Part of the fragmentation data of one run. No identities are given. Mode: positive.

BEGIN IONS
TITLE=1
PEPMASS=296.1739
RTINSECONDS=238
110.080 692
131.093 661
149.085 584
173.177 676
180.116 522
185.133 569
201.066 522
213.095 676
229.065 599
233.922 753
234.928 999
257.261 599
263.980 553
279.122 645
END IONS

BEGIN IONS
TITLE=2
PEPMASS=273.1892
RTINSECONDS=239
87.944 379
133.008 362
170.110 370
172.131 784
184.124 818
184.202 396
185.134 999
193.958 422
198.946 560
232.934 379
234.974 629
256.033 560
256.191 534
261.946 431
END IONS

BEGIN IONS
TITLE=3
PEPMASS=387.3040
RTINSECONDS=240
163.094 216
178.135 439
179.142 277
200.124 216
201.032 351
205.148 999
206.147 324
233.147 250
243.946 216
268.067 236
286.927 310
306.185 236
344.893 324
345.255 243
END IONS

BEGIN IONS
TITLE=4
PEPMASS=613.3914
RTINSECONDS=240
173.064 96
178.123 130
231.124 93
310.203 91
361.951 108
432.846 86
447.904 84
461.156 98
468.886 96
512.941 89
522.943 96
531.077 118
531.788 103
613.393 999
END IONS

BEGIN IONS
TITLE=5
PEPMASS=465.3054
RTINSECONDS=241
161.072 153
209.150 172
213.060 188
253.197 172
296.253 153
332.973 226
334.820 161
365.919 207
384.911 210
390.893 230
406.027 153
414.181 168
414.319 199
465.301 999
END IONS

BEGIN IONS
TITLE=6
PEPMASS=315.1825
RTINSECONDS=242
157.033 500
183.136 621
187.970 566
195.024 599
197.092 488
218.116 477
233.101 699
236.921 999
249.150 633
258.891 477
259.917 466
264.889 477
276.928 466
277.114 466
END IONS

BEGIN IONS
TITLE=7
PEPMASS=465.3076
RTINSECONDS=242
124.095 215
203.160 215
212.146 215
226.907 266
239.203 202
241.208 197
248.923 197
281.204 211
300.952 192
349.391 252
399.886 220
409.262 211
412.307 202
465.309 999
END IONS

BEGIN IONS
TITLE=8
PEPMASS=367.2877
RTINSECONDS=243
166.077 224
178.125 190
185.130 999
205.148 313
212.918 237
254.030 190
262.981 254
263.915 199
264.187 190
271.939 220
277.866 199
288.910 182
313.391 258
342.262 190
END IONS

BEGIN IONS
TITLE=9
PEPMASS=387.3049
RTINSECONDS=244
69.930 187
142.104 217
149.042 278
178.132 478
183.166 174
205.147 999
206.153 230
209.107 213
252.896 204
253.162 187
277.047 191
277.160 195
318.010 200
371.219 239
END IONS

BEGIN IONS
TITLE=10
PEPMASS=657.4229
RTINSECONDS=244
178.129 167
287.170 170
315.163 260
316.178 129
317.240 125
369.228 135
414.266 154
441.331 154
501.934 145
520.325 183
556.788 132
580.338 132
641.399 125
657.425 999
END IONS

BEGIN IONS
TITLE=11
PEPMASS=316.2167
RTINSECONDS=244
125.003 812
127.007 999
140.969 853
140.995 853
178.129 937
185.132 937
205.148 812
207.005 749
215.911 874
226.131 853
232.968 812
243.169 749
252.915 728
292.946 728
END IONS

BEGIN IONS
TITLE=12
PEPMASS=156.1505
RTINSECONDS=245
91.049 330
97.965 505
106.974 525
106.996 360
115.975 268
126.978 381
133.987 999
134.123 51
134.951 690
136.918 144
142.997 371
152.955 412
END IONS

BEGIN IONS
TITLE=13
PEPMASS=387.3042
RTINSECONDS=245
76.077 93
96.930 100
178.137 206
196.146 175
205.149 999
206.149 137
219.167 95
257.123 115
264.892 97
282.902 87
340.930 91
343.032 93
370.280 89
383.117 104
END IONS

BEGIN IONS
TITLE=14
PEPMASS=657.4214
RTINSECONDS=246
216.127 903
315.170 711
362.095 577
398.236 557
414.244 711
441.779 788
442.918 596
454.504 538
586.202 711
602.838 615
623.922 538
641.379 557
655.435 596
657.412 999
END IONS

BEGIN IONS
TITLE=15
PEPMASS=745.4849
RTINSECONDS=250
139.995 351
149.976 265
205.147 265
364.223 250
412.922 320
432.230 312
546.792 359
550.003 336
570.330 281
575.934 468
599.325 289
619.787 320
638.745 297
745.487 999
END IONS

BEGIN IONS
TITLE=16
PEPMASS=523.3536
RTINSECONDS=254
135.068 247
224.154 223
235.151 300
264.148 217
286.934 317
314.947 247
358.054 229
376.801 300
395.448 247
407.126 229
411.726 359
476.868 282
521.300 311
523.349 999
END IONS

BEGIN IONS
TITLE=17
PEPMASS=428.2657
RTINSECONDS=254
133.095 107
295.904 145
299.893 134
319.179 121
328.914 115
332.875 118
335.881 140
365.155 113
374.887 145
400.865 140
413.363 142
425.248 118
425.750 220
428.264 999
END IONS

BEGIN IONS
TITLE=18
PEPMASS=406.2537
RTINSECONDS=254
133.097 765
164.930 518
177.126 518
181.146 518
248.870 604
279.238 469
310.919 518
325.317 654
344.945 580
349.387 678
360.272 555
362.224 481
402.345 481
406.251 999
END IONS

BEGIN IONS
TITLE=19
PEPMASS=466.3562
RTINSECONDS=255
112.079 472
133.992 461
201.168 560
203.194 461
209.147 483
217.185 461
319.264 746
351.120 560
371.837 615
391.433 516
397.211 483
412.307 999
425.273 516
447.301 516
END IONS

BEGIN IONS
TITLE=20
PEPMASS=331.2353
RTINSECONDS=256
136.925 169
143.891 159
150.127 117
164.999 169
167.099 166
218.910 152
222.922 109
230.066 198
250.988 124
252.910 169
258.919 265
273.905 148
276.933 176
331.232 999
END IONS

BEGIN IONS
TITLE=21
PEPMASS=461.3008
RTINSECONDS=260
133.095 999
166.100 510
166.121 467
175.109 467
178.134 445
214.956 478
270.867 478
277.143 489
310.887 445
355.831 489
372.198 608
378.917 489
381.210 673
399.894 489
END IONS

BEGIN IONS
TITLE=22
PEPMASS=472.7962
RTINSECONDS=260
102.074 775
124.090 793
162.100 741
166.110 947
202.115 913
234.130 775
288.156 930
295.076 809
308.985 999
335.717 758
354.949 741
387.415 793
410.866 844
451.191 999
END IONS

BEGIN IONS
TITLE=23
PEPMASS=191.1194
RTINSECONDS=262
108.932 505
116.941 999
120.959 337
130.017 421
131.029 400
132.916 389
134.107 410
134.950 116
138.965 568
145.998 515
149.095 168
162.985 494
165.078 116
189.006 284
END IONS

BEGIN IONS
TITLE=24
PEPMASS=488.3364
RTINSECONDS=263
103.086 275
116.971 269
221.166 350
281.104 300
334.071 250
355.861 356
370.200 269
379.844 256
391.902 244
404.869 312
414.813 262
453.795 262
456.279 331
488.340 999
END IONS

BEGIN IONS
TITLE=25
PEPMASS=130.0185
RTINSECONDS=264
116.941 999
END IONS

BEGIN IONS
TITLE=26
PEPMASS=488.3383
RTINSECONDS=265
131.116 231
171.104 246
193.139 211
263.143 231
276.207 206
292.109 236
329.210 226
358.905 276
360.888 236
404.356 216
411.100 216
417.977 246
428.888 261
488.337 999
END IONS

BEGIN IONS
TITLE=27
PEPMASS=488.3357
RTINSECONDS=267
178.137 354
202.871 363
246.914 400
340.049 563
350.020 454
351.179 454
353.896 418
353.971 472
392.874 636
410.876 409
438.359 390
445.309 427
459.282 372
488.334 999
END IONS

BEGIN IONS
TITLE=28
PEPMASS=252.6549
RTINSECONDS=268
131.011 340
135.934 310
137.104 356
138.099 348
156.959 310
170.973 318
184.091 371
192.978 371
195.113 325
195.934 363
198.930 348
199.942 409
234.970 999
236.964 371
END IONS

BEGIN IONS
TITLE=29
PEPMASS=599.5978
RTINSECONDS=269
133.090 191
140.153 238
171.132 223
243.027 207
338.202 207
437.243 181
440.872 248
462.478 238
466.893 269
478.861 310
486.456 181
507.918 238
508.026 233
599.601 999
END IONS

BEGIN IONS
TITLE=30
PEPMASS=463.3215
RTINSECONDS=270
156.072 526
185.149 623
201.179 601
209.152 795
213.182 763
227.203 644
228.204 591
296.048 516
319.263 612
324.381 569
337.279 999
337.288 795
374.413 623
412.318 687
END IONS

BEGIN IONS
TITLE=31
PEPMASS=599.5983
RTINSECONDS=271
107.979 214
121.108 152
144.089 245
315.060 223
350.825 174
378.921 259
412.328 178
416.855 165
418.425 201
429.012 161
461.434 156
487.475 170
595.175 174
599.597 999
END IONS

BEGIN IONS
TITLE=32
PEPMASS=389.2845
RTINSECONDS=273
124.123 77
149.031 110
205.148 67
207.151 66
246.077 77
264.902 86
273.142 75
316.875 61
321.916 66
325.131 64
328.816 61
341.203 66
368.903 59
389.281 999
END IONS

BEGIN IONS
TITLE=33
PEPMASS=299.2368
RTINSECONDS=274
165.035 197
184.121 237
185.132 342
194.916 193
199.145 206
201.863 215
212.128 197
212.155 583
212.201 193
224.172 250
239.188 228
240.186 215
260.939 219
299.241 999
END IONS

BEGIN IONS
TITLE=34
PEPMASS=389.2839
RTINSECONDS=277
142.094 173
149.034 195
185.123 236
193.094 177
205.165 232
277.913 195
283.080 191
288.950 227
289.143 182
319.940 209
337.934 277
346.925 186
387.272 300
389.287 999
END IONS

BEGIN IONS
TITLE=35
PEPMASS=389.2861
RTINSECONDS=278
125.099 439
236.165 383
259.151 392
276.160 411
277.936 458
286.900 430
300.914 383
328.167 467
333.314 486
340.001 383
344.989 373
357.022 448
387.269 644
389.283 999
END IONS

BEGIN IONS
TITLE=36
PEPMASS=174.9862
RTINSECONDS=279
105.066 375
116.987 425
117.038 308
120.965 358
130.072 366
135.948 275
138.964 999
139.967 250
145.085 258
153.019 358
156.975 383
158.108 341
159.118 258
174.987 724
END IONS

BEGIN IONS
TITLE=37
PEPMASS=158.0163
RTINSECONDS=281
62.907 389
98.983 366
116.939 999
118.027 55
118.958 433
133.992 621
134.954 511
136.939 322
137.951 155
153.862 200
154.933 67
156.089 455
END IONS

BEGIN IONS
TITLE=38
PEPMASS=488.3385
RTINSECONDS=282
184.088 161
195.049 140
224.056 174
253.948 161
302.989 143
319.118 183
363.118 136
405.975 164
428.872 192
442.792 140
470.317 136
472.345 136
479.894 202
488.342 999
END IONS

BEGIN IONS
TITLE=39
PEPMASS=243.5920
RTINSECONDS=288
121.112 432
123.123 432
127.079 461
134.054 461
137.106 519
140.156 999
161.958 480
169.115 586
181.170 490
193.064 451
209.173 461
222.940 442
226.196 432
227.198 461
END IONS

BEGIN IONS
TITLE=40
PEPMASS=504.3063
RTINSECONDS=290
133.099 766
166.881 633
302.058 599
304.946 749
316.199 599
333.180 633
354.852 633
385.298 649
391.319 599
397.239 999
456.858 633
469.783 682
497.458 649
504.313 866
END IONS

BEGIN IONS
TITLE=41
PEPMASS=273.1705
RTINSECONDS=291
113.992 480
164.156 460
175.166 480
201.179 578
204.144 470
213.156 558
214.110 470
218.878 460
223.172 999
224.172 509
231.036 509
234.972 813
252.950 548
253.164 558
END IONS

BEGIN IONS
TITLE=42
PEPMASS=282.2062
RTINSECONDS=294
111.047 154
134.952 115
169.105 127
175.124 124
180.033 127
184.128 999
185.132 203
212.166 133
212.189 124
218.928 139
240.196 127
242.921 148
259.032 136
269.941 157
END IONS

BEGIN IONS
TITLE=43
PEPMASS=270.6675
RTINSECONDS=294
113.997 999
115.113 622
126.029 680
161.146 898
169.141 594
199.992 883
206.127 608
208.098 709
214.116 753
235.154 622
243.728 637
244.143 854
253.064 594
262.159 709
END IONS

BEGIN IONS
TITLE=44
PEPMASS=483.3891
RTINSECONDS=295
158.095 443
197.968 396
236.159 490
241.212 405
267.129 452
291.246 443
302.193 396
337.267 490
338.319 443
353.271 443
370.905 452
404.376 424
412.315 999
481.238 481
END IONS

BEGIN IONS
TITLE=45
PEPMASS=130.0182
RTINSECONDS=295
57.817 398
63.282 548
116.941 999
END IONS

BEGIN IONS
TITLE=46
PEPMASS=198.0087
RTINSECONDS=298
106.998 280
110.082 294
120.967 568
122.956 301
128.959 438
138.965 999
140.939 363
140.972 287
145.102 267
152.967 356
158.982 520
174.986 602
175.023 280
195.962 322
END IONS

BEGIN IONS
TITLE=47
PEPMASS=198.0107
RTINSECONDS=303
106.998 333
120.962 999
122.958 398
133.109 349
138.970 918
140.972 601
146.079 382
156.982 739
158.965 382
158.985 918
174.985 658
176.985 406
177.033 341
195.022 317
END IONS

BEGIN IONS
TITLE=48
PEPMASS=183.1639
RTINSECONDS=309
51.001 644
97.976 999
98.977 500
101.956 744
103.001 621
115.975 500
124.983 644
126.975 488
133.990 444
134.952 433
138.973 500
156.005 466
156.991 500
163.980 599
END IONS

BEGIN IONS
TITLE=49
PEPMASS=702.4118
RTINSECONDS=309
72.092 210
165.142 141
189.086 141
261.054 141
262.276 999
263.275 449
264.277 159
280.289 586
478.382 138
497.742 206
504.306 156
544.788 145
546.457 148
612.076 156
END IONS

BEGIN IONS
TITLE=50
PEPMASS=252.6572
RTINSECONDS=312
96.095 714
113.988 729
117.075 714
128.982 761
175.089 729
193.914 714
194.118 872
197.129 761
206.133 840
214.168 761
231.164 936
235.166 999
244.148 809
251.150 872
END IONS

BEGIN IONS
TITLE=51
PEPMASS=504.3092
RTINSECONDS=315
253.165 678
262.265 750
317.240 750
320.097 750
347.422 999
415.994 803
421.889 946
422.891 856
428.950 928
438.839 696
439.381 732
449.329 767
476.377 856
478.086 750
END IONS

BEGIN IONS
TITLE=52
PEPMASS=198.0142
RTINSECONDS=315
88.960 296
107.005 281
116.065 340
120.961 422
121.966 296
122.964 385
128.062 363
129.018 333
135.017 296
138.967 999
156.980 696
158.980 385
174.985 762
175.060 333
END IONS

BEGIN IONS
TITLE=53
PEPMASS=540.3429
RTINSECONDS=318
105.080 190
214.101 282
251.196 177
252.083 202
262.274 999
263.146 207
264.266 177
280.290 249
317.386 181
345.903 219
408.823 177
410.886 181
430.927 202
464.840 190
END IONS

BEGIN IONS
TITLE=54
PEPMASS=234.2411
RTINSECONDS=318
106.970 485
107.095 400
123.026 419
143.047 476
152.974 514
154.084 400
180.942 457
185.038 419
191.931 476
201.100 438
216.947 447
222.245 438
232.234 533
234.243 999
END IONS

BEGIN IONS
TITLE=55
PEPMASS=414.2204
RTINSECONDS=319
119.097 471
140.153 519
163.122 481
169.056 575
264.302 471
327.209 613
345.218 659
346.223 537
351.138 471
357.188 716
363.238 999
367.078 462
367.142 462
384.086 698
END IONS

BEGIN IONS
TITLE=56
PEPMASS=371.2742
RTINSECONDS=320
48.048 346
97.073 333
149.109 326
175.066 320
185.115 340
202.103 506
216.160 353
219.110 999
220.120 326
237.059 346
255.922 393
263.288 326
295.121 346
329.259 333
END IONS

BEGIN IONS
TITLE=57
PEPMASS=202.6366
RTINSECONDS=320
110.992 274
120.027 296
122.977 385
125.001 326
134.952 281
135.065 303
139.069 311
154.050 311
166.976 333
169.079 400
183.083 999
184.080 274
186.068 400
201.097 607
END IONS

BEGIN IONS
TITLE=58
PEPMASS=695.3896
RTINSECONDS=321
199.171 201
277.233 170
299.193 222
309.121 288
325.307 170
356.165 240
390.339 175
447.369 183
454.551 183
519.168 175
535.361 209
545.311 196
569.067 188
695.386 999
END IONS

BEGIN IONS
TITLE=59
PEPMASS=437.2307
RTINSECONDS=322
200.004 436
215.207 531
240.952 383
242.930 489
243.089 446
288.917 478
302.196 393
303.147 457
313.169 414
333.180 414
348.967 436
361.898 478
365.984 478
437.233 999
END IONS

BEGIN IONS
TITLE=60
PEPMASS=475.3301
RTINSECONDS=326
123.090 379
141.083 361
173.146 407
197.148 398
250.198 999
251.136 352
251.207 426
299.224 462
303.128 388
327.079 416
339.260 444
373.435 481
429.309 370
430.316 379
END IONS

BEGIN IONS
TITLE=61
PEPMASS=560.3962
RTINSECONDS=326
122.105 251
152.084 261
175.147 241
184.086 231
215.137 281
250.200 367
254.161 226
275.146 221
280.287 216
283.042 999
288.947 231
331.221 251
337.134 261
433.066 246
END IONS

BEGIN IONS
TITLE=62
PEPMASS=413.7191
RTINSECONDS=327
115.046 470
119.091 769
170.090 509
234.078 619
242.152 629
261.158 470
263.085 999
280.290 849
323.011 689
357.684 629
358.193 559
366.056 629
370.915 490
411.032 959
END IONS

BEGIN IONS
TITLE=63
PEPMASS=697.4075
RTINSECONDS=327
94.072 181
109.111 194
245.253 190
260.254 194
262.274 586
280.297 177
303.259 159
309.184 202
343.239 207
448.798 168
491.876 198
542.351 220
686.495 185
695.396 999
END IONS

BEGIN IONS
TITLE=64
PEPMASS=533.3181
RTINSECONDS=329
134.100 326
143.090 533
170.958 348
286.870 326
307.196 303
321.691 326
356.174 303
374.167 326
375.218 340
382.899 311
392.887 340
412.191 333
468.283 318
533.313 999
END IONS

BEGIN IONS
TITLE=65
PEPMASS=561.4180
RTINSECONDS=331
156.991 405
184.090 414
268.129 387
283.039 747
293.086 450
301.121 441
396.997 432
406.866 477
409.878 477
433.016 396
438.001 432
442.277 396
520.348 486
561.412 999
END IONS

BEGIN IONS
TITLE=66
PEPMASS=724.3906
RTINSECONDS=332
283.047 242
295.141 167
335.170 167
336.107 172
427.100 599
445.112 999
446.107 325
450.997 172
461.143 177
492.892 195
520.607 172
577.746 218
584.334 167
612.583 177
END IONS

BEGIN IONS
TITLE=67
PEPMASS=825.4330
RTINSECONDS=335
203.129 290
245.242 297
366.030 338
366.071 486
384.076 999
437.231 304
525.573 297
528.131 567
541.332 290
546.147 459
554.124 398
602.315 344
645.347 594
825.422 668
END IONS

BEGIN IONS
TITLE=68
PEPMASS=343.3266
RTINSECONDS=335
136.062 296
143.014 218
173.172 252
183.189 349
192.976 276
196.004 301
208.086 209
231.148 238
233.923 257
235.267 209
240.137 199
240.253 999
242.896 242
288.927 218
END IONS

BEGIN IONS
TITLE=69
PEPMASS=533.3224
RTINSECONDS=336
185.062 71
275.149 79
281.121 71
292.221 81
294.130 87
308.964 94
331.007 71
352.053 73
397.005 81
410.386 79
426.328 71
463.270 85
531.430 71
533.319 999
END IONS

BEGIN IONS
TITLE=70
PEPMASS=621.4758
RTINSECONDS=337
130.065 89
197.134 76
235.157 77
262.275 76
281.281 89
287.103 83
349.216 83
364.101 77
445.430 76
472.960 89
490.909 98
502.956 77
580.289 76
621.475 999
END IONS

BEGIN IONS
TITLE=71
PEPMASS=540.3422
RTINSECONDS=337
94.072 182
119.097 188
231.042 168
235.276 145
262.277 999
263.282 461
264.292 239
282.316 145
290.105 208
328.986 154
340.225 145
349.239 148
356.098 145
361.906 157
END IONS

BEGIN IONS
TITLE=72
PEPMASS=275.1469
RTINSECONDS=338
105.076 500
109.026 511
119.041 477
125.110 749
131.018 500
152.087 500
166.927 500
173.148 488
193.969 545
197.062 488
199.947 500
216.955 999
234.974 818
244.948 500
END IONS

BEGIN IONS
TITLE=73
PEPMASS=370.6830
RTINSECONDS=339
93.077 410
145.054 488
156.057 387
164.113 380
178.982 403
191.103 395
197.971 395
226.980 441
262.267 999
275.146 387
307.019 403
313.694 395
318.902 418
368.242 403
END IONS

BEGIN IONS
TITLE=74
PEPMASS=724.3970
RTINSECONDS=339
105.066 97
334.296 142
390.909 97
410.233 135
427.096 604
427.208 104
428.122 104
445.111 999
446.125 163
469.896 107
520.021 109
655.459 109
706.382 170
724.406 166
END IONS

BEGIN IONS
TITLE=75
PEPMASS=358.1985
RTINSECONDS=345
147.043 470
156.050 907
158.048 512
161.143 630
170.090 504
203.044 520
219.076 890
228.077 915
237.082 453
259.106 453
277.168 688
293.080 756
311.093 588
358.200 999
END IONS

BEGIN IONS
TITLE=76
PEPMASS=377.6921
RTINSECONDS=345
101.955 442
119.097 423
163.117 423
210.110 480
228.066 461
256.919 500
263.149 596
267.178 432
275.147 999
283.227 500
294.113 442
299.924 577
335.032 432
349.689 538
END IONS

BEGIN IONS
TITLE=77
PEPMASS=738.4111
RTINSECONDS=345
199.000 248
316.273 211
321.305 280
427.104 999
437.234 581
438.322 254
445.117 973
457.198 233
458.480 275
475.209 227
505.772 227
557.371 217
579.010 222
619.723 217
END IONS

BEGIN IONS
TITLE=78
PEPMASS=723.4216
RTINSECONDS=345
225.130 261
306.324 226
354.286 241
356.947 217
427.103 300
428.096 217
445.116 571
453.208 256
497.360 241
535.642 271
587.793 231
603.244 266
708.407 226
723.422 999
END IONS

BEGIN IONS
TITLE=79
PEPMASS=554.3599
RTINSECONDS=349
105.080 129
108.091 244
116.086 139
147.129 151
175.168 124
201.145 117
213.028 117
259.270 231
263.828 134
276.296 999
277.298 178
284.203 122
412.013 134
433.290 119
END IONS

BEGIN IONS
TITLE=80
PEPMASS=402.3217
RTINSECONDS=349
116.080 398
142.106 407
154.958 407
174.091 477
175.100 539
203.118 416
230.156 566
231.163 804
252.077 398
275.020 469
286.225 999
334.944 407
337.924 539
342.299 424
END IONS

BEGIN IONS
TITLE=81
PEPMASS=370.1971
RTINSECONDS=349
105.078 999
135.128 494
137.109 473
173.966 558
179.060 515
197.134 599
208.126 736
228.081 515
237.078 452
254.176 484
296.144 463
307.971 526
355.700 599
368.211 463
END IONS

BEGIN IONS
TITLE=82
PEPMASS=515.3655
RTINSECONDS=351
105.078 719
105.121 421
148.131 405
151.097 396
161.148 999
184.094 586
243.236 801
248.258 405
259.230 611
356.165 413
441.457 438
512.383 429
512.441 438
513.370 537
END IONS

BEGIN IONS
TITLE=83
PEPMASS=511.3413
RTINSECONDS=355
104.118 615
121.111 582
135.128 571
147.135 560
177.150 626
185.157 999
213.185 746
228.090 593
259.222 637
339.176 560
387.681 593
508.611 933
509.580 856
511.343 571
END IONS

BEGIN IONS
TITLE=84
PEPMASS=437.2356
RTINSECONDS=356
124.057 287
196.026 251
197.000 251
201.027 293
248.917 257
249.165 269
303.138 287
340.038 287
358.397 251
367.245 293
399.257 287
408.172 257
435.302 275
437.236 999
END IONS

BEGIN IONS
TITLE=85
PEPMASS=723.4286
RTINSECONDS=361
145.116 526
183.139 349
203.120 272
265.207 248
269.243 325
280.067 242
293.257 355
294.919 390
383.702 337
417.294 260
438.238 408
453.207 260
533.557 248
723.419 999
END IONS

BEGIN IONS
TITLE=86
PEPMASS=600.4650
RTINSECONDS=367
104.113 183
191.042 199
201.013 207
256.164 230
315.196 230
331.271 199
339.040 211
432.880 238
443.714 207
455.370 191
533.116 211
533.313 308
582.456 999
583.458 601
END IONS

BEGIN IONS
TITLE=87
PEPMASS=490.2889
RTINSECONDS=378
124.997 365
131.070 468
192.056 491
194.133 365
249.181 404
272.087 404
291.684 412
321.079 547
363.103 396
466.915 460
483.275 404
483.791 380
487.325 999
488.334 428
END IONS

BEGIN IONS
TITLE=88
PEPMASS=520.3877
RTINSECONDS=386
133.116 101
144.109 101
145.109 115
146.996 134
158.070 105
184.088 999
185.089 98
236.177 98
242.306 124
313.296 159
355.039 105
374.167 109
402.242 109
459.303 117
END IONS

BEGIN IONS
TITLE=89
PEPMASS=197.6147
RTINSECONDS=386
101.967 425
116.954 410
129.073 418
138.077 432
138.966 708
147.087 432
150.081 380
156.093 805
156.980 999
158.982 723
165.097 365
168.092 440
176.997 634
177.100 745
END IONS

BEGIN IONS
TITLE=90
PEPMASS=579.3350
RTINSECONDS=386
133.093 266
167.105 261
193.045 250
210.121 261
249.022 444
279.189 305
301.167 289
341.184 272
343.173 266
351.274 255
353.303 999
415.247 316
479.244 278
576.446 444
END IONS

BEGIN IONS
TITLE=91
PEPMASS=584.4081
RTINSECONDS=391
117.101 371
132.118 350
163.125 378
249.143 342
283.107 335
304.175 350
321.150 342
359.219 335
415.718 364
459.283 699
511.779 350
525.329 999
526.323 428
563.407 335
END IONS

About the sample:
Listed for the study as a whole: Acropora, Porites
Acquired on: maXis
Study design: Coral holobionts on remote reef islands were sampled along transects across the interface with competing algae or other corals. Samples A to E run from coral, through the interaction zone, into the competitor. The study tests how self versus non-self interactions change the coral metabolome.
Setting: Vostok island
Extract: 70% methanol
Material: coral or algae tissue disc
Transect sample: B
Method: maXis qTOF positive mode
Dataset: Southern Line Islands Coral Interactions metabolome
